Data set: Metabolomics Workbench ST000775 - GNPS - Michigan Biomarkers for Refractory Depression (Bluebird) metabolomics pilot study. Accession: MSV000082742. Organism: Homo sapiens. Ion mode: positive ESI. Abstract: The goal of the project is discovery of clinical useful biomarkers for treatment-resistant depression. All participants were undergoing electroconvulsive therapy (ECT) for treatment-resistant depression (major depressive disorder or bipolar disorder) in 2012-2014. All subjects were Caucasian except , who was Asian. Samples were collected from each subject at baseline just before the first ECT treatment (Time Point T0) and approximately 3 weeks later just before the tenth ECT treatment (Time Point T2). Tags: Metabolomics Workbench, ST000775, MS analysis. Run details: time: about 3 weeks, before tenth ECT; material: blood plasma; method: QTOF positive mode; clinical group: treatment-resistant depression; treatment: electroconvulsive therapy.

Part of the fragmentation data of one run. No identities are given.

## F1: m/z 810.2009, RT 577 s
|| M/Z || norm. int. ||
|| 810.2056 || 899 ||
|| 616.1758 || 999 ||
|| 614.2285 || 21 ||
|| 184.0741 || 110 ||

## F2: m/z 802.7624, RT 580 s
|| M/Z || norm. int. ||
|| 785.6648 || 39 ||
|| 784.7533 || 999 ||
|| 784.6132 || 29 ||
|| 784.5797 || 21 ||
|| 767.6541 || 20 ||
|| 601.5197 || 559 ||
|| 587.4995 || 26 ||
|| 575.5149 || 26 ||
|| 573.4813 || 64 ||
|| 561.4814 || 24 ||
|| 547.4718 || 107 ||
|| 545.4590 || 30 ||
|| 540.5236 || 22 ||
|| 531.4456 || 42 ||
|| 522.5220 || 80 ||
|| 520.5130 || 43 ||
|| 505.4214 || 138 ||
|| 503.4062 || 154 ||
|| 502.4984 || 143 ||
|| 264.2689 || 178 ||
|| 262.2549 || 20 ||
|| 184.0732 || 63 ||

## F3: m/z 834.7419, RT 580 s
|| M/Z || norm. int. ||
|| 817.7726 || 22 ||
|| 817.6912 || 206 ||
|| 816.6902 || 21 ||
|| 775.5495 || 44 ||
|| 775.5142 || 26 ||
|| 715.4430 || 23 ||
|| 651.5364 || 37 ||
|| 603.5337 || 232 ||
|| 577.5175 || 204 ||
|| 575.4975 || 238 ||
|| 561.4510 || 58 ||
|| 551.5196 || 24 ||
|| 549.5101 || 29 ||
|| 549.4831 || 120 ||
|| 547.4702 || 80 ||
|| 523.4728 || 999 ||
|| 521.8008 || 21 ||
|| 521.4526 || 44 ||
|| 184.0738 || 93 ||

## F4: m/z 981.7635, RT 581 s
|| M/Z || norm. int. ||
|| 981.7631 || 999 ||
|| 964.7398 || 117 ||
|| 964.6862 || 25 ||
|| 921.6911 || 28 ||
|| 896.6917 || 19 ||
|| 896.6651 || 19 ||
|| 787.6053 || 103 ||
|| 504.1089 || 53 ||
|| 503.1053 || 33 ||
|| 488.3799 || 22 ||
|| 431.0934 || 26 ||
|| 430.0898 || 39 ||
|| 429.0916 || 71 ||
|| 428.3578 || 49 ||
|| 356.0714 || 29 ||
|| 355.0706 || 51 ||
|| 342.0247 || 18 ||
|| 341.0085 || 27 ||
|| 282.0516 || 34 ||
|| 281.0505 || 51 ||
|| 221.0800 || 20 ||
|| 59.0638 || 33 ||

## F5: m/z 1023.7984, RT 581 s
|| M/Z || norm. int. ||
|| 1023.7941 || 999 ||
|| 795.6208 || 8 ||
|| 562.4446 || 10 ||
|| 546.4388 || 406 ||
|| 503.4179 || 23 ||
|| 503.3749 || 22 ||
|| 489.4014 || 24 ||
|| 488.4384 || 12 ||
|| 488.3842 || 125 ||
|| 487.3954 || 13 ||
|| 487.3720 || 19 ||
|| 445.3724 || 42 ||
|| 444.3663 || 15 ||
|| 430.3805 || 19 ||
|| 429.5224 || 10 ||
|| 429.3751 || 31 ||
|| 428.3639 || 284 ||
|| 59.0620 || 14 ||

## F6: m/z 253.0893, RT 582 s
|| M/Z || norm. int. ||
|| 253.0891 || 133 ||
|| 195.0365 || 999 ||
|| 152.9892 || 28 ||
|| 134.9789 || 65 ||
|| 116.9687 || 724 ||
|| 114.9521 || 29 ||
|| 88.9370 || 24 ||
|| 59.0634 || 426 ||

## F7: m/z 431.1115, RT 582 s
|| M/Z || norm. int. ||
|| 431.1103 || 117 ||
|| 237.0828 || 999 ||
|| 195.0360 || 730 ||
|| 134.9780 || 32 ||
|| 116.9683 || 175 ||

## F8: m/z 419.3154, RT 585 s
|| M/Z || norm. int. ||
|| 402.3414 || 26 ||
|| 359.1507 || 74 ||
|| 358.9595 || 99 ||
|| 338.9630 || 72 ||
|| 315.0196 || 46 ||
|| 314.9769 || 243 ||
|| 299.0188 || 45 ||
|| 299.0030 || 214 ||
|| 293.1837 || 112 ||
|| 293.1642 || 201 ||
|| 275.1645 || 87 ||
|| 217.0160 || 38 ||
|| 195.0347 || 375 ||
|| 153.0547 || 65 ||
|| 149.0243 || 999 ||
|| 127.1491 || 232 ||
|| 116.9624 || 28 ||
|| 85.1043 || 76 ||
|| 71.0877 || 202 ||
|| 59.0776 || 30 ||
|| 59.0639 || 60 ||
|| 57.0736 || 76 ||

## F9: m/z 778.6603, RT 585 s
|| M/Z || norm. int. ||
|| 761.6620 || 90 ||
|| 761.6202 || 102 ||
|| 760.7556 || 114 ||
|| 743.6166 || 999 ||
|| 725.6194 || 99 ||
|| 603.5219 || 92 ||
|| 575.4968 || 176 ||
|| 563.5076 || 112 ||
|| 561.4866 || 191 ||
|| 547.4673 || 118 ||
|| 540.5416 || 99 ||
|| 535.4720 || 240 ||
|| 533.4545 || 197 ||
|| 522.5199 || 331 ||
|| 521.4584 || 204 ||
|| 519.4398 || 282 ||
|| 507.4403 || 503 ||
|| 505.4230 || 167 ||
|| 481.4222 || 305 ||
|| 479.4079 || 270 ||
|| 473.3312 || 234 ||
|| 221.0474 || 199 ||

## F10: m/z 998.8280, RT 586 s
|| M/Z || norm. int. ||
|| 940.7327 || 42 ||
|| 913.6774 || 38 ||
|| 621.4910 || 70 ||
|| 504.4428 || 36 ||
|| 504.4182 || 48 ||
|| 503.4182 || 92 ||
|| 487.3759 || 198 ||
|| 486.4185 || 28 ||
|| 446.3707 || 527 ||
|| 445.3678 || 493 ||
|| 431.3779 || 37 ||
|| 430.3755 || 967 ||
|| 429.3708 || 999 ||
|| 428.3616 || 55 ||
|| 427.3540 || 64 ||
|| 195.0353 || 64 ||
|| 184.0743 || 70 ||
|| 165.0917 || 37 ||
|| 100.1133 || 80 ||

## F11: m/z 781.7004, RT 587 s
|| M/Z || norm. int. ||
|| 781.6998 || 999 ||
|| 763.6571 || 39 ||
|| 746.6155 || 189 ||
|| 743.4607 || 52 ||
|| 734.6005 || 26 ||
|| 722.5370 || 105 ||
|| 722.4906 || 60 ||
|| 722.4611 || 83 ||
|| 598.5090 || 87 ||
|| 598.4810 || 95 ||
|| 597.4980 || 35 ||
|| 576.4992 || 28 ||
|| 538.4897 || 22 ||
|| 522.4592 || 65 ||
|| 521.4589 || 22 ||
|| 508.4373 || 27 ||
|| 476.3401 || 41 ||
|| 475.3416 || 31 ||
|| 223.0470 || 21 ||
|| 222.0461 || 21 ||
|| 184.0724 || 45 ||
|| 59.0632 || 67 ||

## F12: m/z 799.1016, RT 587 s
|| M/Z || norm. int. ||
|| 799.1059 || 167 ||
|| 605.0718 || 343 ||
|| 587.0584 || 45 ||
|| 411.0471 || 999 ||
|| 393.0356 || 35 ||
|| 217.0180 || 544 ||

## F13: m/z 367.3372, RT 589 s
|| M/Z || norm. int. ||
|| 367.3373 || 999 ||
|| 307.9823 || 81 ||
|| 306.9810 || 46 ||
|| 296.2342 || 34 ||
|| 280.0975 || 133 ||
|| 263.0172 || 70 ||
|| 262.9789 || 32 ||
|| 261.2708 || 53 ||
|| 255.2075 || 32 ||
|| 247.2448 || 83 ||
|| 220.9678 || 39 ||
|| 213.1680 || 48 ||
|| 195.0383 || 253 ||
|| 159.1149 || 100 ||
|| 147.1167 || 72 ||
|| 145.1122 || 24 ||
|| 145.0997 || 76 ||
|| 117.9704 || 29 ||
|| 116.9631 || 21 ||
|| 91.0614 || 57 ||
|| 81.0723 || 48 ||
|| 59.0620 || 49 ||

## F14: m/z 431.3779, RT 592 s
|| M/Z || norm. int. ||
|| 431.3767 || 756 ||
|| 237.0834 || 999 ||
|| 195.0364 || 727 ||
|| 167.0997 || 29 ||
|| 166.0939 || 54 ||
|| 165.0909 || 52 ||
|| 134.9805 || 37 ||
|| 116.9685 || 203 ||

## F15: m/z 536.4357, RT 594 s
|| M/Z || norm. int. ||
|| 536.4366 || 999 ||
|| 519.1425 || 33 ||
|| 503.1295 || 28 ||
|| 444.3732 || 421 ||
|| 429.3662 || 32 ||
|| 415.0484 || 39 ||
|| 338.2894 || 37 ||
|| 323.2716 || 33 ||
|| 295.2412 || 23 ||
|| 281.0482 || 92 ||
|| 254.2063 || 27 ||
|| 239.1775 || 39 ||
|| 215.1749 || 28 ||
|| 209.1375 || 24 ||
|| 197.1333 || 31 ||
|| 195.0381 || 30 ||
|| 187.1548 || 27 ||
|| 185.1329 || 35 ||
|| 177.1622 || 28 ||
|| 171.1158 || 34 ||
|| 145.0991 || 23 ||
|| 119.0836 || 26 ||

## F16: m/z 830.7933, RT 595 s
|| M/Z || norm. int. ||
|| 813.6973 || 324 ||
|| 812.7845 || 313 ||
|| 795.6878 || 94 ||
|| 601.5186 || 335 ||
|| 599.5055 || 76 ||
|| 587.5063 || 113 ||
|| 585.4920 || 142 ||
|| 575.5051 || 412 ||
|| 573.4843 || 999 ||
|| 571.4736 || 308 ||
|| 561.4838 || 133 ||
|| 559.4689 || 603 ||
|| 557.4536 || 146 ||
|| 550.5521 || 101 ||
|| 548.5382 || 71 ||
|| 547.4708 || 188 ||
|| 545.4573 || 176 ||
|| 535.4691 || 766 ||
|| 533.4543 || 531 ||
|| 531.4411 || 172 ||
|| 521.4557 || 106 ||
|| 311.2573 || 76 ||

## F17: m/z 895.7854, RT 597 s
|| M/Z || norm. int. ||
|| 892.8829 || 73 ||
|| 878.7275 || 999 ||
|| 860.7147 || 135 ||
|| 650.5226 || 43 ||
|| 624.5051 || 205 ||
|| 623.5009 || 86 ||
|| 602.5203 || 311 ||
|| 601.5175 || 155 ||
|| 600.5045 || 899 ||
|| 599.5017 || 488 ||
|| 598.4891 || 932 ||
|| 597.4859 || 502 ||
|| 596.4736 || 288 ||
|| 595.4691 || 150 ||
|| 576.5057 || 41 ||
|| 574.4894 || 428 ||
|| 573.4856 || 242 ||
|| 548.4715 || 68 ||
|| 547.4711 || 39 ||
|| 338.2773 || 52 ||
|| 337.2740 || 93 ||
|| 261.2216 || 62 ||

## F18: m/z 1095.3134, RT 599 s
|| M/Z || norm. int. ||
|| 1095.3210 || 999 ||
|| 1076.9858 || 8 ||
|| 1059.6764 || 10 ||
|| 1029.8494 || 34 ||
|| 1029.7942 || 9 ||
|| 1000.8154 || 7 ||
|| 999.7874 || 23 ||
|| 950.7474 || 17 ||
|| 949.7330 || 13 ||
|| 925.7057 || 7 ||
|| 901.7161 || 205 ||
|| 900.7062 || 184 ||
|| 899.7567 || 8 ||
|| 899.7221 || 25 ||
|| 899.7005 || 12 ||
|| 850.7015 || 8 ||
|| 849.6899 || 24 ||
|| 824.6657 || 8 ||
|| 666.6273 || 21 ||
|| 195.0359 || 238 ||
|| 116.9665 || 13 ||
|| 59.0634 || 33 ||

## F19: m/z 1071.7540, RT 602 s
|| M/Z || norm. int. ||
|| 1071.7484 || 999 ||
|| 877.7156 || 328 ||
|| 876.7068 || 63 ||
|| 195.0366 || 923 ||
|| 116.9695 || 48 ||

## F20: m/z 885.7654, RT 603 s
|| M/Z || norm. int. ||
|| 885.7563 || 999 ||
|| 882.9255 || 9 ||
|| 882.8762 || 5 ||
|| 868.7139 || 9 ||
|| 853.7306 || 7 ||
|| 601.5105 || 6 ||
|| 599.4986 || 22 ||
|| 597.4852 || 17 ||
|| 575.4990 || 20 ||
|| 573.4828 || 24 ||
|| 571.4716 || 11 ||
|| 59.0632 || 131 ||

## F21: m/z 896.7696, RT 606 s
|| M/Z || norm. int. ||
|| 896.7618 || 939 ||
|| 893.8891 || 74 ||
|| 879.7371 || 967 ||
|| 861.7308 || 178 ||
|| 625.5167 || 152 ||
|| 623.4954 || 47 ||
|| 617.5094 || 32 ||
|| 603.5303 || 44 ||
|| 601.5146 || 712 ||
|| 599.4992 || 999 ||
|| 597.4849 || 718 ||
|| 575.4993 || 45 ||
|| 573.4863 || 127 ||
|| 551.4930 || 92 ||
|| 550.4899 || 107 ||
|| 549.4861 || 49 ||
|| 339.2895 || 58 ||
|| 337.2741 || 83 ||
|| 317.2489 || 44 ||
|| 263.2372 || 87 ||
|| 261.2217 || 103 ||
|| 245.2263 || 32 ||

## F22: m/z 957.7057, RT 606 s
|| M/Z || norm. int. ||
|| 957.7061 || 445 ||
|| 875.7025 || 999 ||

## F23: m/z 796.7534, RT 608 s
|| M/Z || norm. int. ||
|| 794.1945 || 21 ||
|| 779.6960 || 49 ||
|| 579.5264 || 384 ||
|| 578.5223 || 265 ||
|| 577.5222 || 75 ||
|| 553.5092 || 83 ||
|| 552.5024 || 43 ||
|| 551.4951 || 890 ||
|| 550.4915 || 684 ||
|| 549.4886 || 197 ||
|| 537.4866 || 23 ||
|| 525.4775 || 495 ||
|| 524.4736 || 402 ||
|| 523.4647 || 999 ||
|| 522.4600 || 825 ||
|| 521.4548 || 284 ||
|| 497.4481 || 443 ||
|| 496.4431 || 510 ||
|| 495.4388 || 191 ||

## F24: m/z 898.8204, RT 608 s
|| M/Z || norm. int. ||
|| 895.8826 || 66 ||
|| 881.7476 || 999 ||
|| 863.7391 || 137 ||
|| 627.5275 || 92 ||
|| 626.5177 || 77 ||
|| 625.5111 || 100 ||
|| 624.5032 || 71 ||
|| 605.5405 || 45 ||
|| 604.5334 || 43 ||
|| 603.5251 || 707 ||
|| 602.5216 || 629 ||
|| 601.5105 || 959 ||
|| 600.5060 || 739 ||
|| 599.4965 || 738 ||
|| 598.4908 || 496 ||
|| 597.4862 || 151 ||
|| 577.5101 || 89 ||
|| 576.5052 || 99 ||
|| 575.4963 || 92 ||
|| 574.4902 || 61 ||
|| 339.2874 || 48 ||
|| 261.2218 || 52 ||

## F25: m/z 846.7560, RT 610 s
|| M/Z || norm. int. ||
|| 846.7472 || 606 ||
|| 844.0380 || 78 ||
|| 829.7241 || 420 ||
|| 811.7146 || 84 ||
|| 603.5304 || 104 ||
|| 601.5145 || 681 ||
|| 577.5138 || 47 ||
|| 575.4986 || 999 ||
|| 573.4835 || 873 ||
|| 549.4838 || 889 ||
|| 547.4682 || 782 ||
|| 339.2895 || 32 ||
|| 337.2744 || 24 ||
|| 319.2642 || 24 ||
|| 313.2739 || 42 ||
|| 311.2589 || 49 ||
|| 265.2530 || 42 ||
|| 263.2376 || 106 ||
|| 245.2269 || 36 ||
|| 239.2375 || 28 ||
|| 237.2215 || 60 ||
|| 135.1174 || 23 ||

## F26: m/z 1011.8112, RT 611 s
|| M/Z || norm. int. ||
|| 1011.8036 || 999 ||
|| 967.7116 || 18 ||
|| 967.6771 || 20 ||
|| 953.7897 || 18 ||
|| 953.7172 || 86 ||
|| 952.6897 || 20 ||
|| 951.7429 || 94 ||
|| 951.6962 || 95 ||
|| 929.7763 || 27 ||
|| 929.7507 || 23 ||
|| 929.7246 || 58 ||
|| 926.7266 || 145 ||
|| 907.6738 || 30 ||
|| 853.7130 || 156 ||
|| 851.7057 || 50 ||
|| 825.6860 || 23 ||
|| 625.5121 || 29 ||
|| 623.5026 || 32 ||
|| 430.3593 || 16 ||
|| 339.2950 || 19 ||
|| 195.0333 || 27 ||
|| 59.0627 || 43 ||

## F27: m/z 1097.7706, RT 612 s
|| M/Z || norm. int. ||
|| 1097.7633 || 999 ||
|| 1037.6836 || 40 ||
|| 977.7459 || 22 ||
|| 951.7458 || 27 ||
|| 951.7089 || 50 ||
|| 903.7274 || 855 ||
|| 902.7371 || 154 ||
|| 902.7014 || 46 ||
|| 901.7195 || 24 ||
|| 901.7040 || 36 ||
|| 853.7082 || 35 ||
|| 851.7147 || 63 ||
|| 851.6860 || 26 ||
|| 195.0359 || 726 ||
|| 184.0761 || 27 ||
|| 116.9693 || 38 ||

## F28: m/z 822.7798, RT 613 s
|| M/Z || norm. int. ||
|| 820.1058 || 35 ||
|| 805.7156 || 64 ||
|| 605.5407 || 45 ||
|| 604.5420 || 33 ||
|| 579.5248 || 240 ||
|| 578.5218 || 162 ||
|| 577.5107 || 723 ||
|| 576.5067 || 543 ||
|| 575.5042 || 146 ||
|| 553.5079 || 26 ||
|| 552.5051 || 29 ||
|| 551.4943 || 533 ||
|| 550.4891 || 463 ||
|| 549.4801 || 999 ||
|| 548.4758 || 735 ||
|| 547.4698 || 229 ||
|| 525.4781 || 571 ||
|| 524.4760 || 586 ||
|| 523.4662 || 529 ||
|| 522.4585 || 341 ||
|| 521.4567 || 112 ||
|| 313.2764 || 24 ||

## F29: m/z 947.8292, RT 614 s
|| M/Z || norm. int. ||
|| 944.7396 || 60 ||
|| 930.7636 || 641 ||
|| 674.5226 || 120 ||
|| 650.5249 || 264 ||
|| 649.5203 || 119 ||
|| 648.5046 || 392 ||
|| 647.4990 || 162 ||
|| 628.5381 || 153 ||
|| 627.5332 || 94 ||
|| 626.5222 || 974 ||
|| 625.5198 || 526 ||
|| 624.5068 || 202 ||
|| 623.4999 || 98 ||
|| 602.5220 || 999 ||
|| 601.5178 || 591 ||
|| 600.5077 || 150 ||
|| 599.5062 || 91 ||
|| 340.2937 || 72 ||
|| 339.2893 || 165 ||
|| 287.2387 || 77 ||
|| 269.2275 || 67 ||
|| 203.1796 || 62 ||

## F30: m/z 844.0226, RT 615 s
|| M/Z || norm. int. ||
|| 828.6950 || 207 ||
|| 826.7887 || 380 ||
|| 826.7440 || 69 ||
|| 786.6107 || 67 ||
|| 600.6136 || 59 ||
|| 598.5833 || 78 ||
|| 577.4235 || 58 ||
|| 572.5845 || 220 ||
|| 571.4767 || 77 ||
|| 563.4085 || 114 ||
|| 549.4917 || 113 ||
|| 547.4920 || 94 ||
|| 547.4424 || 56 ||
|| 546.5518 || 75 ||
|| 545.4532 || 56 ||
|| 544.5480 || 999 ||
|| 544.5023 || 131 ||
|| 537.4974 || 74 ||
|| 252.2672 || 76 ||
|| 250.2506 || 220 ||
|| 233.1965 || 84 ||
|| 165.0869 || 119 ||

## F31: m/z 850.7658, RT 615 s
|| M/Z || norm. int. ||
|| 850.7657 || 999 ||
|| 833.7358 || 42 ||
|| 833.6782 || 14 ||
|| 817.6496 || 13 ||
|| 815.6548 || 15 ||
|| 799.6282 || 18 ||
|| 605.5335 || 17 ||
|| 604.5253 || 22 ||
|| 603.5314 || 13 ||
|| 579.5156 || 66 ||
|| 578.5096 || 78 ||
|| 577.5046 || 120 ||
|| 576.5004 || 116 ||
|| 575.4946 || 79 ||
|| 574.4872 || 29 ||
|| 554.5029 || 16 ||
|| 553.5056 || 55 ||
|| 552.5018 || 83 ||
|| 551.4905 || 85 ||
|| 550.4832 || 49 ||
|| 549.4952 || 15 ||
|| 549.4685 || 14 ||

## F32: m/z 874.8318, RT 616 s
|| M/Z || norm. int. ||
|| 871.9706 || 85 ||
|| 857.7463 || 892 ||
|| 856.7428 || 43 ||
|| 839.7388 || 143 ||
|| 603.5239 || 463 ||
|| 602.5212 || 391 ||
|| 601.5080 || 908 ||
|| 600.5048 || 831 ||
|| 599.5027 || 313 ||
|| 579.5232 || 272 ||
|| 578.5205 || 266 ||
|| 577.5067 || 998 ||
|| 576.5031 || 999 ||
|| 575.4963 || 787 ||
|| 574.4896 || 510 ||
|| 573.4864 || 177 ||
|| 314.2770 || 32 ||
|| 313.2731 || 35 ||
|| 264.2409 || 61 ||
|| 263.2367 || 60 ||
|| 262.2248 || 35 ||
|| 261.2219 || 40 ||

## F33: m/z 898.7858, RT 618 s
|| M/Z || norm. int. ||
|| 898.7782 || 674 ||
|| 895.9033 || 70 ||
|| 881.7530 || 855 ||
|| 863.7452 || 187 ||
|| 627.5327 || 136 ||
|| 625.5162 || 274 ||
|| 603.5294 || 477 ||
|| 603.1246 || 49 ||
|| 601.5139 || 999 ||
|| 599.4988 || 892 ||
|| 597.4859 || 42 ||
|| 577.5151 || 34 ||
|| 575.5015 || 297 ||
|| 573.4862 || 50 ||
|| 552.5065 || 35 ||
|| 525.4662 || 37 ||
|| 339.2896 || 104 ||
|| 337.2743 || 69 ||
|| 265.2529 || 63 ||
|| 263.2376 || 99 ||
|| 261.2221 || 79 ||
|| 245.2269 || 38 ||

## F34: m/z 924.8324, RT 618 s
|| M/Z || norm. int. ||
|| 921.8160 || 80 ||
|| 907.7664 || 749 ||
|| 889.7491 || 87 ||
|| 651.5246 || 381 ||
|| 650.5204 || 296 ||
|| 627.5312 || 439 ||
|| 626.5204 || 92 ||
|| 625.5133 || 526 ||
|| 624.5056 || 276 ||
|| 623.5010 || 120 ||
|| 605.5389 || 122 ||
|| 604.5339 || 121 ||
|| 603.5264 || 222 ||
|| 602.5204 || 187 ||
|| 601.5178 || 286 ||
|| 599.5026 || 167 ||
|| 579.5239 || 898 ||
|| 578.5211 || 999 ||
|| 577.5140 || 596 ||
|| 576.5060 || 274 ||
|| 575.4999 || 101 ||
|| 429.3735 || 223 ||

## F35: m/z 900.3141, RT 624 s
|| M/Z || norm. int. ||
|| 900.3130 || 49 ||
|| 883.7626 || 182 ||
|| 882.7585 || 285 ||
|| 627.5239 || 122 ||
|| 626.5199 || 362 ||
|| 625.5168 || 137 ||
|| 604.5344 || 89 ||
|| 603.5277 || 68 ||
|| 602.5244 || 113 ||
|| 601.5114 || 163 ||
|| 600.5061 || 331 ||
|| 599.5010 || 149 ||
|| 579.5251 || 304 ||
|| 578.5213 || 999 ||
|| 577.5187 || 526 ||
|| 576.5057 || 180 ||
|| 575.4998 || 80 ||
|| 339.2888 || 70 ||
|| 313.2733 || 79 ||
|| 288.2398 || 54 ||
|| 287.2375 || 83 ||
|| 269.2267 || 57 ||

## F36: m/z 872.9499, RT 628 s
|| M/Z || norm. int. ||
|| 855.7465 || 317 ||
|| 837.7401 || 35 ||
|| 605.5560 || 24 ||
|| 603.5335 || 31 ||
|| 601.5185 || 281 ||
|| 599.5024 || 667 ||
|| 577.5179 || 189 ||
|| 575.5029 || 999 ||
|| 573.4868 || 331 ||
|| 551.5026 || 88 ||
|| 313.2735 || 27 ||
|| 263.2383 || 23 ||
|| 261.2231 || 22 ||

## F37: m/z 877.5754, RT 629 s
|| M/Z || norm. int. ||
|| 874.9801 || 42 ||
|| 860.7670 || 260 ||
|| 859.7657 || 30 ||
|| 842.7584 || 42 ||
|| 606.5419 || 91 ||
|| 605.5403 || 111 ||
|| 604.5291 || 756 ||
|| 603.5253 || 947 ||
|| 602.5217 || 509 ||
|| 601.5181 || 119 ||
|| 580.5282 || 558 ||
|| 579.5244 || 816 ||
|| 578.5164 || 999 ||
|| 577.5104 || 990 ||
|| 576.5062 || 554 ||
|| 575.5009 || 150 ||
|| 265.2480 || 26 ||
|| 264.2397 || 28 ||
|| 263.2367 || 24 ||

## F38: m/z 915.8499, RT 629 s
|| M/Z || norm. int. ||
|| 912.8737 || 25 ||
|| 614.8954 || 40 ||
|| 613.8907 || 338 ||
|| 612.8849 || 824 ||
|| 611.8781 || 999 ||
|| 610.8722 || 356 ||
|| 609.8646 || 35 ||
|| 59.0635 || 252 ||

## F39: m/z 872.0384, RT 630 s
|| M/Z || norm. int. ||
|| 855.7624 || 285 ||
|| 854.8406 || 416 ||
|| 854.7472 || 291 ||
|| 820.6830 || 194 ||
|| 603.5629 || 130 ||
|| 601.5388 || 257 ||
|| 600.6103 || 279 ||
|| 600.5062 || 259 ||
|| 599.5067 || 542 ||
|| 598.4860 || 193 ||
|| 577.5342 || 184 ||
|| 576.5059 || 285 ||
|| 575.5097 || 656 ||
|| 574.5919 || 708 ||
|| 574.5137 || 184 ||
|| 574.4872 || 264 ||
|| 573.4931 || 169 ||
|| 573.4691 || 127 ||
|| 572.5758 || 999 ||
|| 550.4799 || 166 ||
|| 252.2634 || 191 ||
|| 250.2519 || 190 ||

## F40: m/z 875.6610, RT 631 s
|| M/Z || norm. int. ||
|| 872.9808 || 80 ||
|| 858.7621 || 398 ||
|| 840.7503 || 83 ||
|| 604.5361 || 325 ||
|| 603.5356 || 162 ||
|| 602.5205 || 999 ||
|| 601.5175 || 750 ||
|| 580.5350 || 51 ||
|| 578.5197 || 864 ||
|| 577.5170 || 716 ||
|| 576.5043 || 920 ||
|| 575.5017 || 763 ||
|| 574.4899 || 74 ||
|| 573.4863 || 42 ||
|| 552.5066 || 56 ||
|| 551.5027 || 30 ||
|| 340.2938 || 32 ||
|| 339.2898 || 50 ||
|| 313.2743 || 54 ||
|| 265.2540 || 43 ||
|| 264.2415 || 37 ||
|| 263.2379 || 77 ||

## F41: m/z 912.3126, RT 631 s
|| M/Z || norm. int. ||
|| 912.3135 || 999 ||
|| 909.3922 || 10 ||
|| 895.7649 || 36 ||
|| 894.8651 || 52 ||
|| 625.5160 || 26 ||
|| 615.5351 || 11 ||
|| 614.6258 || 14 ||
|| 613.8900 || 34 ||
|| 613.5115 || 26 ||
|| 612.8817 || 88 ||
|| 611.8784 || 135 ||
|| 611.4996 || 8 ||
|| 610.8685 || 204 ||
|| 609.8663 || 262 ||
|| 608.8593 || 283 ||
|| 607.8540 || 242 ||
|| 606.8402 || 25 ||
|| 603.5353 || 12 ||
|| 599.5102 || 7 ||
|| 591.5345 || 112 ||
|| 589.5143 || 18 ||
|| 264.2683 || 10 ||

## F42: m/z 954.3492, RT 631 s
|| M/Z || norm. int. ||
|| 954.3372 || 999 ||
|| 937.7896 || 113 ||
|| 936.8023 || 176 ||
|| 918.8545 || 78 ||
|| 760.5911 || 80 ||
|| 760.5672 || 96 ||
|| 680.5654 || 39 ||
|| 656.5383 || 38 ||
|| 654.5598 || 55 ||
|| 654.5417 || 75 ||
|| 653.5441 || 154 ||
|| 633.5632 || 43 ||
|| 632.5612 || 73 ||
|| 631.5574 || 56 ||
|| 630.5480 || 43 ||
|| 629.5372 || 70 ||
|| 606.5562 || 72 ||
|| 606.5318 || 93 ||
|| 605.5449 || 257 ||
|| 604.5421 || 79 ||
|| 580.5490 || 46 ||
|| 59.0621 || 85 ||

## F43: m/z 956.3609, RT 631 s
|| M/Z || norm. int. ||
|| 956.3530 || 999 ||
|| 953.7499 || 14 ||
|| 673.5148 || 24 ||
|| 671.4973 || 14 ||
|| 651.5261 || 15 ||
|| 100.1125 || 50 ||
|| 59.0632 || 42 ||

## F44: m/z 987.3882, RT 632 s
|| M/Z || norm. int. ||
|| 987.3806 || 999 ||
|| 970.7932 || 24 ||
|| 929.7327 || 23 ||
|| 927.7247 || 21 ||
|| 905.7571 || 930 ||
|| 905.7056 || 62 ||
|| 793.2186 || 21 ||
|| 793.1899 || 31 ||
|| 792.2125 || 19 ||
|| 602.5007 || 25 ||
|| 341.1040 || 36 ||
|| 88.0776 || 66 ||

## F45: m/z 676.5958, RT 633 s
|| M/Z || norm. int. ||
|| 676.5950 || 137 ||
|| 659.5708 || 27 ||
|| 641.6588 || 37 ||
|| 641.6365 || 20 ||
|| 641.6199 || 27 ||
|| 617.1827 || 28 ||
|| 616.1755 || 389 ||
|| 557.1659 || 60 ||
|| 381.3661 || 27 ||
|| 369.3501 || 999 ||
|| 355.3463 || 22 ||
|| 287.2782 || 47 ||
|| 257.2229 || 35 ||
|| 243.2122 || 30 ||
|| 233.2269 || 39 ||
|| 189.1649 || 24 ||
|| 161.1344 || 21 ||
|| 147.1175 || 30 ||

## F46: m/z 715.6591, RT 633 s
|| M/Z || norm. int. ||
|| 698.5957 || 43 ||
|| 370.3558 || 999 ||
|| 369.3521 || 888 ||
|| 287.2737 || 22 ||
|| 259.2422 || 21 ||
|| 257.2272 || 21 ||
|| 243.2122 || 32 ||
|| 233.2271 || 21 ||
|| 175.1488 || 28 ||
|| 161.1333 || 47 ||
|| 147.1179 || 41 ||
|| 135.1182 || 29 ||

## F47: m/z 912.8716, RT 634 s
|| M/Z || norm. int. ||
|| 905.7540 || 129 ||
|| 895.7734 || 303 ||
|| 894.8605 || 645 ||
|| 830.7335 || 49 ||
|| 639.5356 || 67 ||
|| 632.6356 || 520 ||
|| 630.6198 || 215 ||
|| 627.5361 || 121 ||
|| 625.5162 || 226 ||
|| 615.5408 || 96 ||
|| 614.6220 || 119 ||
|| 613.5203 || 240 ||
|| 611.5031 || 91 ||
|| 603.5413 || 48 ||
|| 599.4938 || 50 ||
|| 591.5356 || 999 ||
|| 589.5215 || 110 ||
|| 565.5231 || 145 ||
|| 287.2386 || 112 ||
|| 269.2278 || 62 ||
|| 264.2706 || 161 ||
|| 203.1804 || 52 ||

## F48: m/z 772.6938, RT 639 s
|| M/Z || norm. int. ||
|| 772.6951 || 999 ||
|| 370.3722 || 21 ||
|| 370.3416 || 10 ||
|| 369.3615 || 27 ||
|| 369.3462 || 15 ||
|| 344.1994 || 95 ||
|| 343.1935 || 139 ||
|| 184.0730 || 60 ||
|| 100.1127 || 340 ||
|| 83.0875 || 19 ||

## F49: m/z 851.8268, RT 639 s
|| M/Z || norm. int. ||
|| 849.0524 || 28 ||
|| 834.7572 || 44 ||
|| 606.5508 || 28 ||
|| 580.5347 || 60 ||
|| 579.5314 || 28 ||
|| 578.5197 || 999 ||
|| 577.5167 || 702 ||
|| 552.5043 || 761 ||
|| 551.5017 || 517 ||
|| 550.4910 || 74 ||
|| 549.4865 || 43 ||
|| 239.2364 || 24 ||

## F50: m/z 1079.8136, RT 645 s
|| M/Z || norm. int. ||
|| 1079.8149 || 999 ||
|| 1019.9153 || 23 ||
|| 370.3571 || 36 ||
|| 369.3503 || 37 ||
|| 195.0362 || 919 ||
|| 116.9701 || 55 ||

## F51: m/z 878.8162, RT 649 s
|| M/Z || norm. int. ||
|| 878.8079 || 655 ||
|| 875.9921 || 63 ||
|| 861.7888 || 70 ||
|| 607.5582 || 28 ||
|| 605.5453 || 999 ||
|| 603.6102 || 27 ||
|| 579.5294 || 875 ||
|| 578.5238 || 37 ||
|| 577.5145 || 938 ||
|| 575.6673 || 26 ||
|| 551.5018 || 143 ||
|| 341.3050 || 20 ||
|| 267.2689 || 26 ||
|| 265.2534 || 45 ||
|| 239.2376 || 31 ||

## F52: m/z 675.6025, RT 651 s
|| M/Z || norm. int. ||
|| 675.6016 || 999 ||
|| 640.6585 || 30 ||
|| 640.6201 || 84 ||
|| 617.1599 || 14 ||
|| 616.1824 || 103 ||
|| 615.1672 || 11 ||
|| 505.4814 || 16 ||
|| 493.4772 || 10 ||
|| 399.3336 || 13 ||
|| 399.3234 || 11 ||
|| 399.3122 || 16 ||
|| 387.3273 || 60 ||
|| 369.3536 || 201 ||
|| 361.3034 || 16 ||
|| 360.3447 || 28 ||
|| 355.3329 || 10 ||
|| 301.2831 || 12 ||
|| 293.2433 || 11 ||
|| 273.2543 || 11 ||
|| 259.2400 || 16 ||
|| 205.1890 || 11 ||
|| 184.0716 || 13 ||

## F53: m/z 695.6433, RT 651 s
|| M/Z || norm. int. ||
|| 695.6390 || 560 ||
|| 580.5353 || 652 ||
|| 372.3614 || 347 ||
|| 371.3587 || 999 ||
|| 370.3557 || 850 ||
|| 369.3516 || 265 ||
|| 244.2148 || 25 ||
|| 162.1362 || 25 ||
|| 161.1310 || 24 ||
|| 147.1166 || 24 ||

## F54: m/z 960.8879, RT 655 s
|| M/Z || norm. int. ||
|| 960.8790 || 999 ||
|| 957.7889 || 9 ||
|| 943.8572 || 20 ||
|| 943.8165 || 95 ||
|| 942.9009 || 11 ||
|| 925.7824 || 34 ||
|| 873.7068 || 12 ||
|| 825.6960 || 9 ||
|| 737.6420 || 182 ||
|| 691.5077 || 11 ||
|| 673.5209 || 17 ||
|| 673.4910 || 9 ||
|| 662.6125 || 12 ||
|| 661.6003 || 10 ||
|| 660.5833 || 10 ||
|| 659.5844 || 9 ||
|| 645.5135 || 19 ||
|| 603.5370 || 11 ||
|| 441.3819 || 14 ||
|| 415.3584 || 7 ||
|| 175.0736 || 8 ||
|| 100.1149 || 38 ||

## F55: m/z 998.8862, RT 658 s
|| M/Z || norm. int. ||
|| 998.8868 || 999 ||
|| 981.8296 || 28 ||
|| 893.8873 || 20 ||
|| 804.5222 || 66 ||
|| 803.7053 || 25 ||
|| 701.6006 || 53 ||
|| 700.6383 || 18 ||
|| 627.5131 || 6 ||
|| 313.1824 || 12 ||
|| 195.0296 || 11 ||
|| 59.0640 || 34 ||

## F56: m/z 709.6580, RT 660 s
|| M/Z || norm. int. ||
|| 709.6590 || 999 ||
|| 701.4409 || 7 ||
|| 700.9373 || 13 ||
|| 692.4958 || 9 ||
|| 649.5942 || 7 ||
|| 594.5192 || 22 ||
|| 445.3577 || 12 ||
|| 427.3517 || 28 ||
|| 369.3470 || 7 ||
|| 195.0363 || 15 ||
|| 165.0895 || 7 ||
|| 133.0855 || 15 ||
|| 89.0614 || 7 ||
|| 59.0631 || 326 ||

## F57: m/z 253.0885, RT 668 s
|| M/Z || norm. int. ||
|| 253.0896 || 115 ||
|| 195.0365 || 999 ||
|| 193.0002 || 20 ||
|| 152.9903 || 27 ||
|| 134.9795 || 61 ||
|| 116.9690 || 766 ||
|| 114.9520 || 27 ||
|| 88.9376 || 39 ||
|| 59.0635 || 416 ||

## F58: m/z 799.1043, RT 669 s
|| M/Z || norm. int. ||
|| 799.1038 || 182 ||
|| 605.0728 || 327 ||
|| 587.0625 || 46 ||
|| 411.0477 || 999 ||
|| 393.0367 || 34 ||
|| 217.0184 || 579 ||

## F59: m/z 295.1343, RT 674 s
|| M/Z || norm. int. ||
|| 295.1358 || 47 ||
|| 237.0838 || 988 ||
|| 196.0396 || 26 ||
|| 195.0367 || 999 ||
|| 152.9895 || 28 ||
|| 134.9793 || 65 ||
|| 116.9689 || 556 ||

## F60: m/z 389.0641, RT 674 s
|| M/Z || norm. int. ||
|| 389.0649 || 74 ||
|| 371.0562 || 227 ||
|| 195.0368 || 999 ||
|| 134.9794 || 38 ||
|| 116.9687 || 265 ||
